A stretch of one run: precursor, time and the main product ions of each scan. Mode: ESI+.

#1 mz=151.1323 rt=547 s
Mz = { 151.131,146.999,136.108,135.104,134.096,120.081 };
rel = { 19,2,12,100,29,11 };

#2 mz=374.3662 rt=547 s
Mz = { 374.362,347.215,335.170,330.916,328.394,314.116,313.333,313.086,312.326,296.090,284.967,266.952,261.147,228.975,220.902,216.979,204.907,193.928,184.941,184.901,180.011,176.068,160.925,156.147,140.998,130.997,128.039,102.090 };
rel = { 100,8,13,7,8,9,8,7,26,9,9,6,7,7,8,9,9,7,6,6,8,7,8,7,8,8,7,10 };

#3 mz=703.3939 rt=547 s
Mz = { 703.385,692.708,672.126,644.016,629.700,624.755,622.991,616.177,603.514,574.980,564.527,541.338,518.007,505.116,494.173,493.297,467.894,397.918,380.938,367.311,365.159,347.359,347.111,332.079,221.138,220.113,196.118,184.068 };
rel = { 100,11,11,34,14,9,11,11,11,10,10,28,10,11,10,11,9,11,10,10,13,12,10,10,9,9,11,12 };

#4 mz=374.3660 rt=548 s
Mz = { 374.361,370.978,347.048,337.684,328.996,320.910,319.994,319.180,318.966,317.986,312.907,312.328,309.151,294.896,291.974,286.306,285.297,277.972,268.163,256.265,253.115,248.893,248.090,220.985,218.212,212.126,109.067,102.095 };
rel = { 100,6,5,6,9,6,5,5,5,7,6,23,5,7,7,6,5,6,5,7,6,5,5,7,6,5,9,6 };

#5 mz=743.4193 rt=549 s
Mz = { 743.411,741.443,740.396,720.016,715.420,699.425,683.052,667.208,656.222,630.342,607.594,602.014,582.002,572.246,555.285,548.260,547.269,514.264,504.223,470.230,460.237,380.181,371.193,354.967,328.682,322.163,194.985,173.015 };
rel = { 100,2,2,2,5,2,2,2,2,3,3,2,3,2,3,3,4,2,3,2,2,3,3,3,2,2,2,2 };

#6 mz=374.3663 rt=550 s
Mz = { 372.704,372.365,372.200,369.963,350.106,349.008,333.975,330.225,319.667,318.885,312.323,306.944,303.044,298.247,295.080,290.205,282.119,268.991,232.940,230.916,229.925,219.924,218.904,211.104,139.116,118.084,103.095,101.002 };
rel = { 55,60,61,57,62,49,58,65,65,52,100,53,68,67,72,58,60,51,64,53,49,47,48,59,49,61,48,48 };

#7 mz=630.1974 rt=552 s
Mz = { 630.193,628.661,628.383,628.189,615.170,573.173,572.181,571.177,569.198,559.173,558.171,557.164,544.338,541.903,521.219,511.154,498.144,480.837,466.036,437.816,390.293,372.025,360.977,343.221,329.224,294.968,294.018,253.029 };
rel = { 100,11,11,10,9,15,22,36,13,17,12,27,10,10,9,10,10,10,10,12,10,10,12,12,11,9,9,12 };

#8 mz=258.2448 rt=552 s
Mz = { 258.244,256.297,256.259,241.251,241.229,240.234,240.228,235.157,232.940,231.252,230.251,220.216,218.957,213.909,212.235,203.991,200.848,200.115,188.149,181.161,164.158,137.973,101.058 };
rel = { 100,23,34,13,29,25,59,31,30,51,69,34,19,30,30,38,25,19,39,20,42,38,26 };

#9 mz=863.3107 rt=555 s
Mz = { 798.237,764.372,674.574,671.110,653.126,624.017,623.028,622.236,622.027,619.261,611.239,601.224,538.859,538.000,520.947,492.316,411.951,400.077,376.936,360.913,357.138,339.082,335.978,243.293,242.283,239.157,208.067,207.004 };
rel = { 8,8,9,9,8,7,26,7,100,8,8,7,8,8,7,7,8,8,7,8,10,8,8,9,40,8,8,9 };

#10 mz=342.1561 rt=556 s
Mz = { 342.152,340.322,326.309,321.213,320.989,312.143,309.186,301.214,295.193,290.192,286.185,286.124,285.114,284.116,276.961,269.181,262.977,240.075,227.178,208.964,200.972,192.984,185.107,180.134,169.025,163.929,163.075,105.031 };
rel = { 100,11,8,9,11,9,10,8,12,8,9,15,10,30,11,8,9,8,8,11,13,11,10,9,18,8,45,13 };

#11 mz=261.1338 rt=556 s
Mz = { 261.132,259.289,259.256,257.970,251.149,245.960,244.028,243.215,237.137,234.121,234.072,233.865,231.028,226.150,225.167,222.945,222.181,203.133,201.133,196.874,193.995,154.953,138.940,136.928,118.996,101.946 };
rel = { 100,10,5,10,7,6,5,7,7,8,7,4,7,9,9,8,8,7,8,8,6,9,6,9,10,10 };

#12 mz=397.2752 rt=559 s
Mz = { 395.209,391.074,379.324,366.991,359.209,355.992,352.908,345.197,343.137,343.092,337.998,329.054,323.196,322.327,288.942,287.165,282.042,259.109,228.232,227.049,203.136,181.161,181.100,174.934,166.983,156.140,118.942,106.076 };
rel = { 48,57,40,39,30,61,44,33,38,35,36,37,50,46,65,54,44,52,46,57,53,32,71,57,49,62,100,52 };

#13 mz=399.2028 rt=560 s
Mz = { 399.198,377.995,377.013,369.022,365.997,357.149,357.006,347.000,343.229,341.211,323.092,301.204,293.278,288.952,283.240,275.969,256.935,244.060,241.059,238.843,228.234,191.067,185.077,179.968,177.916,176.887,154.859,117.956 };
rel = { 100,5,4,6,4,4,4,4,4,6,4,4,4,4,4,4,4,5,6,3,7,5,4,4,5,3,3,4 };

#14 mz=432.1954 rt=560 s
Mz = { 404.204,401.117,386.181,374.157,372.167,371.161,369.171,355.099,351.112,344.172,343.164,330.158,329.180,327.151,317.196,296.196,278.996,263.255,251.117,212.091,206.972,172.069,164.074,162.059,145.124,143.071,120.087,111.038 };
rel = { 54,43,50,40,49,57,51,40,44,80,100,35,37,40,43,35,46,35,56,54,42,36,35,39,68,39,43,42 };

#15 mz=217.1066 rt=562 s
Mz = { 217.105,196.085,194.947,193.001,179.115,174.992,174.955,174.109,165.031,153.002,141.978,141.067,135.921,135.050,130.030,112.991 };
rel = { 100,10,14,9,6,5,6,11,10,8,9,7,7,7,7,7 };

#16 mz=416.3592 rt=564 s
Mz = { 416.354,414.220,372.894,369.187,369.007,356.273,354.353,349.920,338.899,337.229,325.142,289.176,274.275,263.055,258.277,257.266,256.263,256.157,255.998,252.868,248.056,214.233,212.237,196.202,183.987,142.165,125.075,102.093 };
rel = { 100,2,2,3,2,2,3,2,2,2,2,2,3,2,2,14,69,2,2,3,2,2,4,2,2,2,2,7 };

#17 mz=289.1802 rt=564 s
Mz = { 289.177,287.314,275.252,273.225,269.187,265.974,251.181,247.886,241.106,232.931,231.070,228.870,222.104,213.168,213.124,201.164,195.074,189.166,185.096,174.001,171.081,151.928,101.944 };
rel = { 100,13,6,5,7,8,10,7,5,6,7,6,8,10,6,9,8,6,8,6,7,8,9 };

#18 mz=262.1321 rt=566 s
Mz = { 262.131,239.147,237.903,222.175,203.136,174.111,173.120,172.115,162.946,161.133,155.042,151.034,128.142,116.052 };
rel = { 44,3,2,2,2,8,13,100,2,3,3,3,2,19 };

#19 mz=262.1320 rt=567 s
Mz = { 262.129,260.289,258.149,243.208,223.188,222.184,215.031,193.945,180.942,174.111,173.120,172.152,172.115,169.945,134.999,127.888,116.052 };
rel = { 40,8,3,5,3,5,4,7,5,21,12,4,100,4,3,4,20 };

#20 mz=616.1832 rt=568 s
Mz = { 616.178,614.179,579.053,558.813,558.167,557.350,557.168,555.164,547.108,500.577,498.147,484.216,470.170,444.513,400.212,346.110,345.229,345.107,343.218,342.215,325.218,320.956,312.200,294.241,243.156,209.946,140.064,112.077 };
rel = { 100,16,10,11,24,11,65,15,12,10,13,10,10,9,11,13,11,11,26,17,12,11,9,14,16,11,11,15 };

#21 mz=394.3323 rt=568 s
Mz = { 392.314,391.986,381.077,358.000,356.202,355.191,345.226,335.920,331.129,330.992,328.156,317.199,316.221,267.941,265.192,229.913,221.944,209.998,206.105,205.107,181.006,167.938,149.021,133.089,132.078,121.061,118.062,113.985 };
rel = { 82,46,46,42,43,60,41,54,44,52,48,40,43,48,57,41,43,46,53,62,57,54,100,46,50,46,49,48 };

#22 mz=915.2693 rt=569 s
Mz = { 892.001,886.648,847.695,825.431,806.823,732.819,722.961,683.759,660.164,645.878,644.006,640.775,629.091,616.180,612.889,502.886,449.229,419.808,301.961,295.236,294.288,294.239,270.973,256.157,226.948,172.085,135.002,132.986 };
rel = { 10,11,11,11,8,10,9,10,10,9,37,11,9,9,9,9,9,9,12,18,16,100,22,11,13,12,11,12 };

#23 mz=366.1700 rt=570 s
Mz = { 336.182,335.139,331.269,325.208,321.103,320.892,314.903,308.211,301.909,281.174,279.907,277.913,239.009,238.018,237.065,237.016,228.199,200.179,199.218,199.181,194.008,168.002,167.201,165.976,143.115,142.023,138.087,130.157 };
rel = { 6,6,5,11,5,6,5,6,6,5,6,5,7,12,5,38,6,17,5,100,21,6,5,11,16,8,6,8 };

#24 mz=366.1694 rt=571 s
Mz = { 359.243,347.326,344.217,344.096,342.116,332.257,327.215,301.908,300.924,285.273,238.019,237.016,233.065,229.189,227.941,212.915,200.181,199.180,194.010,184.079,167.990,165.973,165.126,143.121,136.023,131.158,130.158,128.070 };
rel = { 5,6,4,5,7,5,6,7,5,5,6,20,4,5,6,5,9,100,19,6,5,8,5,9,6,5,10,5 };

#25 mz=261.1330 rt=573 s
Mz = { 261.131,259.283,259.156,258.276,252.852,250.935,244.953,241.130,219.110,213.011,211.941,203.150,197.084,193.001,185.982,176.985,172.119,170.912,134.939,134.916,116.049 };
rel = { 100,28,7,6,6,7,5,8,8,6,7,10,11,7,12,6,15,9,8,7,8 };

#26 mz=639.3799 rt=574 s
Mz = { 637.699,637.376,636.008,628.372,624.224,615.666,610.694,603.021,590.328,543.981,536.616,535.478,491.319,452.872,430.898,367.750,366.146,365.135,355.215,338.339,333.212,322.056,287.179,249.135,243.140,168.111,165.082,133.086 };
rel = { 14,18,13,16,13,14,15,16,16,17,16,13,12,12,12,12,52,100,14,11,14,11,14,11,14,12,15,12 };

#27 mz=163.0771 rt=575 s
Mz = { 163.076,161.109,148.114,147.091,146.094,146.062,139.998,136.107,135.102,134.097,122.022,120.080,106.062,105.034 };
rel = { 60,27,26,11,26,20,23,21,47,49,22,19,28,100 };

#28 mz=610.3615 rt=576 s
Mz = { 610.352,608.691,608.348,603.319,596.354,595.999,594.266,581.642,580.985,580.779,580.673,567.294,526.156,523.826,445.390,436.090,366.141,365.132,314.167,309.190,271.130,254.139,234.148,228.795,213.796,177.110,147.082,135.113 };
rel = { 100,21,17,19,19,20,19,20,17,20,20,17,16,18,19,17,29,43,22,17,17,20,16,18,18,16,17,17 };

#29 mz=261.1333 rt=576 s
Mz = { 259.283,245.218,245.152,244.178,238.071,234.947,223.022,217.024,214.973,203.102,203.046,182.974,174.992,173.993,172.112,162.974,161.095,149.133,129.986 };
rel = { 100,44,37,37,32,32,41,64,34,62,33,35,59,40,44,61,56,94,47 };

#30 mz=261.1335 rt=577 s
Mz = { 261.131,259.304,259.280,256.011,243.205,243.171,239.046,238.941,237.872,234.953,220.961,203.136,162.992,161.980,143.996,135.078,127.000 };
rel = { 100,9,27,10,8,14,10,7,8,9,8,9,7,9,8,7,7 };

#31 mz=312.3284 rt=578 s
Mz = { 312.324,295.335,295.195,294.310,283.173,270.911,268.308,267.922,260.938,251.942,233.020,232.925,228.909,224.916,202.958,200.902,196.955,188.988,171.978,160.918,158.965,157.138,149.060,139.887,139.111 };
rel = { 100,6,6,5,4,6,7,7,3,5,6,6,5,4,7,7,10,8,5,6,5,5,7,5,4 };

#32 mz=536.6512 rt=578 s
Mz = { 535.013,534.964,521.774,514.756,502.200,491.197,478.483,477.796,467.227,464.504,441.250,402.150,394.729,355.205,345.903,341.182,302.171,291.229,289.185,280.087,271.058,221.133,210.108,199.095,166.089,155.102,152.063,102.065 };
rel = { 56,100,57,57,53,66,64,56,50,49,57,51,52,60,55,49,51,57,48,59,52,52,51,57,64,62,58,47 };

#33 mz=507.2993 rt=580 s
Mz = { 507.295,505.618,505.290,503.128,495.253,462.328,418.166,373.343,371.174,368.942,365.128,311.195,310.367,310.237,298.052,294.961,272.824,270.138,235.814,226.118,218.998,216.982,185.080,184.072,166.089,155.094,121.066,104.105 };
rel = { 100,22,15,11,19,11,11,14,11,12,11,29,11,13,12,11,12,11,14,11,11,13,11,27,13,15,14,15 };

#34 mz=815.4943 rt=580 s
Mz = { 815.486,813.534,811.454,801.237,775.062,772.759,771.963,771.464,750.073,749.463,749.202,703.303,693.044,633.992,562.323,534.534,455.889,398.900,365.136,364.278,340.300,297.873,270.983,191.131,184.073,177.107,166.066,124.086 };
rel = { 45,8,8,10,10,7,15,9,7,7,8,8,9,8,7,7,10,10,16,8,7,12,10,9,100,11,9,9 };

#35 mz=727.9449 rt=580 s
Mz = { 725.472,725.377,725.044,704.998,690.014,684.072,664.774,660.460,637.816,636.987,600.214,507.274,494.819,493.125,471.189,388.280,388.185,377.172,365.136,309.187,265.167,252.881,243.153,199.120,173.120,134.999,133.087,102.069 };
rel = { 58,43,36,50,36,42,43,35,35,35,36,35,36,36,45,57,40,36,100,47,36,40,38,49,34,38,36,35 };

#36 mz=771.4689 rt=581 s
Mz = { 771.464,769.023,767.892,760.421,734.874,728.943,728.439,727.956,727.424,705.416,703.171,625.771,556.613,517.853,508.306,445.113,435.974,366.134,365.133,335.253,310.185,281.164,247.204,244.159,184.068,155.104,151.007,133.085 };
rel = { 100,8,14,7,8,13,9,9,12,7,7,7,8,7,9,7,7,7,15,7,8,8,7,8,7,8,7,13 };

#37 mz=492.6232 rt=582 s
Mz = { 490.953,471.306,467.821,463.265,420.220,416.369,407.196,406.724,405.722,405.209,402.182,365.142,363.173,355.222,335.260,322.123,317.142,297.887,287.827,276.157,269.138,257.155,255.139,243.146,243.056,167.067,165.095,133.085 };
rel = { 86,40,40,44,50,44,46,49,41,40,52,100,40,40,45,43,40,42,40,46,46,42,39,50,42,46,45,40 };

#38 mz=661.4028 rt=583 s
Mz = { 659.415,658.989,658.677,643.968,625.821,624.310,619.251,618.866,617.172,572.221,564.222,453.139,446.206,417.190,397.220,381.272,365.135,345.238,344.857,287.135,250.177,243.150,147.076,146.096,144.080,134.088,133.087,117.089 };
rel = { 71,67,74,69,64,90,69,67,73,67,80,69,71,64,69,73,100,69,69,64,79,83,70,70,64,74,87,68 };

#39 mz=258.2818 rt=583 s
Mz = { 258.282,256.302,239.141,237.231,234.931,232.064,231.001,219.104,217.156,215.215,178.057,175.931,160.104,137.058,124.988 };
rel = { 100,29,14,16,13,8,17,13,15,12,15,17,14,11,17 };

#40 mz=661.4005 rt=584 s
Mz = { 661.391,659.020,658.914,658.692,658.401,619.365,617.877,617.173,566.342,529.833,529.256,503.279,399.250,379.285,366.138,365.136,362.910,361.037,349.179,342.212,341.206,291.230,271.147,243.151,243.094,230.158,191.117,187.015 };
rel = { 100,7,8,10,5,7,6,5,6,5,6,5,6,5,7,16,13,5,5,6,14,8,6,9,7,9,6,5 };

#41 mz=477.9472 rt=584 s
Mz = { 477.944,476.271,475.937,461.943,435.247,434.251,419.722,418.769,402.182,399.822,367.880,365.152,349.182,342.164,335.953,326.836,317.848,301.923,289.199,284.142,274.937,267.941,254.929,236.058,231.906,220.931,211.040,166.076 };
rel = { 100,29,17,17,12,12,13,12,12,14,13,13,12,13,14,17,15,15,14,14,14,12,13,11,13,13,11,14 };

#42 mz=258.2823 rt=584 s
Mz = { 258.279,256.299,247.125,242.976,237.225,237.035,224.886,215.215,214.221,204.090,201.170,199.185,198.904,188.936,188.013,186.923,175.983,128.109,101.950,94.077,92.061 };
rel = { 100,41,7,7,7,9,7,7,7,14,10,6,5,10,8,8,9,5,6,9,10 };

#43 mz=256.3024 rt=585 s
Mz = { 256.301,250.913,247.927,219.207,215.125,214.218,200.149,196.913,195.141,184.860,167.137,134.941,98.058 };
rel = { 100,6,7,9,7,5,7,8,13,7,8,5,8 };

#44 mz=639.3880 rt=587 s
Mz = { 639.380,637.404,636.888,614.644,597.365,596.130,596.028,595.332,521.328,432.242,386.974,344.310,341.210,340.943,338.948,337.276,337.099,335.238,311.213,297.159,290.165,287.965,264.273,177.114,173.083,161.092,153.096,144.080 };
rel = { 100,3,4,3,5,3,4,3,3,3,3,4,18,3,8,5,5,3,4,4,3,3,3,4,3,4,3,5 };

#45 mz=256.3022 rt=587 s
Mz = { 256.299,253.856,250.938,243.991,241.276,226.136,225.094,218.945,218.013,206.103,196.919,191.123,146.103,139.154,136.930,128.986,123.115,121.098,104.867,102.954,96.095 };
rel = { 100,4,6,4,4,5,4,6,4,10,10,10,6,4,8,6,10,9,4,6,8 };

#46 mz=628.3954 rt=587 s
Mz = { 628.394,626.852,625.358,624.860,624.731,596.490,595.846,595.404,583.290,565.812,422.946,409.100,329.238,328.232,327.228,327.164,326.207,326.158,325.216,325.162,325.020,324.971,323.974,322.975,288.929,243.066,189.100,161.102 };
rel = { 13,9,14,10,12,9,15,11,9,13,9,10,18,20,100,13,9,39,17,42,9,39,33,70,9,9,11,9 };

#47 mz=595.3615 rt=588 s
Mz = { 595.353,592.850,571.297,559.269,558.766,555.942,552.358,552.283,532.282,526.960,511.127,503.159,406.877,392.069,304.960,302.227,297.177,295.184,291.228,281.154,243.153,221.142,199.126,178.115,177.118,149.133,135.004,133.085 };
rel = { 100,4,6,5,5,5,4,6,4,4,4,4,5,4,6,5,5,5,5,5,5,4,6,5,5,5,4,5 };

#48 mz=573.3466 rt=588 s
Mz = { 573.339,571.361,571.316,571.283,570.950,570.853,570.332,551.839,551.320,547.570,534.221,523.234,510.795,480.213,477.931,354.224,337.066,321.874,309.204,247.204,212.132,208.030,200.203,199.126,177.111,165.093,121.061,109.103 };
rel = { 100,9,11,20,13,12,10,10,9,10,8,10,13,10,10,11,10,9,9,15,12,10,11,10,16,11,8,12 };

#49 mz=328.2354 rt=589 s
Mz = { 328.235,326.335,326.208,326.165,325.163,311.318,308.265,304.192,303.231,300.952,299.872,286.299,286.161,285.280,285.164,282.289,281.241,280.920,262.168,238.969,237.087,219.081,203.088,155.018,129.068,127.054,122.989,121.015 };
rel = { 100,26,28,49,19,19,24,22,20,37,27,28,23,57,32,28,24,22,37,28,24,21,17,26,32,28,28,21 };

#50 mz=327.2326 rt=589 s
Mz = { 325.212,325.155,311.873,310.314,305.923,303.169,296.289,286.282,285.279,285.172,282.239,273.143,271.940,271.852,264.920,253.001,244.915,219.098,203.091,199.969,193.122,177.118,153.091,144.084,138.985,137.009,130.069,127.987 };
rel = { 78,100,45,38,40,43,38,46,73,45,47,51,38,45,44,54,34,50,56,43,35,53,46,43,40,41,40,32 };

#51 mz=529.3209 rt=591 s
Mz = { 529.318,527.632,527.412,526.841,526.425,526.266,520.910,489.014,488.280,485.031,470.053,460.908,451.349,427.311,420.350,419.347,406.869,397.212,345.112,333.037,294.992,281.090,261.994,256.260,226.932,179.123,172.118,124.082 };
rel = { 100,15,14,12,11,14,16,12,13,11,15,13,14,11,11,11,13,11,11,12,11,13,10,23,13,11,13,16 };

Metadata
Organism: Streptococcus mutans
Mass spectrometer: maXis
Preparation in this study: Biofilm ethyl acetate extraction, then acetonitrile/methanol; UHPLC Kinetex C18 with maXis qTOF, positive ESI, m/z 100-2000, data-dependent MS/MS.
Sample: material: biofilm extract
Study: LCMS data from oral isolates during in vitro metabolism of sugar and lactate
